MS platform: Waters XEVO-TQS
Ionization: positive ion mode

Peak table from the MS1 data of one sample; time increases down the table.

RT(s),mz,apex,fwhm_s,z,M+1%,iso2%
120,343.014,3.8e6,13,-,-,-
120,343.398,3.1e6,16,-,-,-
120,343.078,2.8e6,19,-,-,-
120,303.708,2.7e6,16,-,-,-
120,342.822,2.6e6,22,-,-,-
120,268.754,1.8e6,13,-,-,-
123,279.381,2.3e6,32,-,-,-
130,137.128,4.9e6,16,-,-,-
130,268.370,2.5e6,19,-,-,-
130,337.380,2.2e6,16,-,-,-
133,137.320,3.6e6,16,-,-,-
136,97.689,1.9e6,32,-,-,-
142,279.317,2.5e6,47,-,-,-
146,395.058,2.2e6,28,-,-,-
146,395.186,2.2e6,28,-,-,-
149,395.122,2.5e6,38,-,-,-
149,179.767,2.0e6,35,-,-,-
152,237.705,2.7e6,25,-,-,-
155,134.119,4.7e6,25,-,-,-
155,134.183,3.4e6,35,-,-,-
155,118.689,2.4e6,22,-,-,-
155,394.802,2.4e6,13,-,-,-
155,238.025,2.3e6,28,-,-,-
155,297.562,2.2e6,32,-,-,-
158,118.753,3.5e6,47,-,-,-
158,134.311,3.1e6,32,-,-,-
158,119.393,2.8e6,28,-,-,-
158,141.225,2.1e6,25,-,-,-
161,162.417,2.9e6,47,-,-,-
161,238.089,2.8e6,28,-,-,-
161,256.847,2.8e6,16,-,-,-
161,298.266,2.1e6,32,-,-,-
161,140.905,2.0e6,28,-,-,-
165,164.337,4.5e6,44,-,-,-
165,180.471,4.3e6,32,-,-,-
165,163.569,4.3e6,41,-,-,-
165,270.418,4.2e6,13,-,-,-
165,178.486,4.2e6,22,-,-,-
165,356.777,4.2e6,13,-,-,-
165,358.633,4.1e6,38,-,-,-
165,271.763,4.1e6,28,-,-,-
165,179.511,3.8e6,16,-,-,-
165,359.146,3.8e6,35,-,-,-
165,271.571,3.7e6,13,-,-,-
165,179.895,3.6e6,38,-,-,-
165,358.441,3.5e6,19,-,-,-
165,146.603,3.5e6,63,-,-,-
165,271.699,3.4e6,16,-,-,-
165,180.151,3.3e6,22,-,-,-
165,271.891,3.2e6,28,-,-,-
165,237.833,3.1e6,32,-,-,-
165,144.491,3.0e6,41,-,-,-
165,180.215,2.8e6,22,-,-,-
165,182.904,2.8e6,16,-,-,-
165,143.786,2.7e6,25,-,-,-
165,271.635,2.6e6,13,-,-,-
165,183.160,2.3e6,22,-,-,-
168,271.955,4.8e6,19,-,-,-
168,356.969,4.8e6,28,-,-,-
168,267.410,4.7e6,13,-,-,-
168,119.265,4.6e6,51,-,-,-
168,358.505,4.5e6,13,-,-,-
168,271.827,4.4e6,25,-,-,-
168,118.817,4.3e6,47,-,-,-
168,339.045,4.1e6,22,-,-,-
168,250.445,3.9e6,63,-,-,-
168,119.329,3.9e6,47,-,-,-
168,133.927,3.8e6,38,-,-,-
168,118.881,3.8e6,73,-,-,-
168,118.945,3.7e6,63,-,-,-
168,272.147,3.5e6,28,-,-,-
168,297.818,3.0e6,44,-,-,-
168,181.687,2.6e6,38,-,-,-
171,123.747,4.5e6,41,-,-,-
171,356.585,4.2e6,32,-,-,-
171,180.087,3.6e6,70,-,-,-
171,119.201,3.5e6,47,-,-,-
171,357.033,3.5e6,13,-,-,-
171,253.261,3.3e6,38,-,-,-
171,251.277,3.1e6,51,-,-,-
174,123.811,4.5e6,47,-,-,-
174,123.683,3.7e6,44,-,-,-
174,165.362,3.6e6,47,-,-,-
174,338.981,3.6e6,16,-,-,-
174,140.777,3.4e6,25,-,-,-
174,361.194,3.2e6,44,-,-,-
174,339.109,2.9e6,28,-,-,-
174,159.088,2.9e6,35,-,-,-
174,141.161,2.4e6,32,-,-,-
177,184.248,4.9e6,28,-,-,-
177,201.342,4.9e6,25,-,-,-
177,183.672,4.9e6,32,-,-,-
177,159.920,4.8e6,32,-,-,-
177,183.800,4.7e6,32,-,-,-
177,200.573,4.6e6,41,-,-,-
177,159.728,4.5e6,32,-,-,-
177,159.856,4.4e6,32,-,-,-
177,160.048,4.2e6,28,-,-,-
177,175.093,4.1e6,35,-,-,-
177,338.789,3.9e6,13,-,-,-
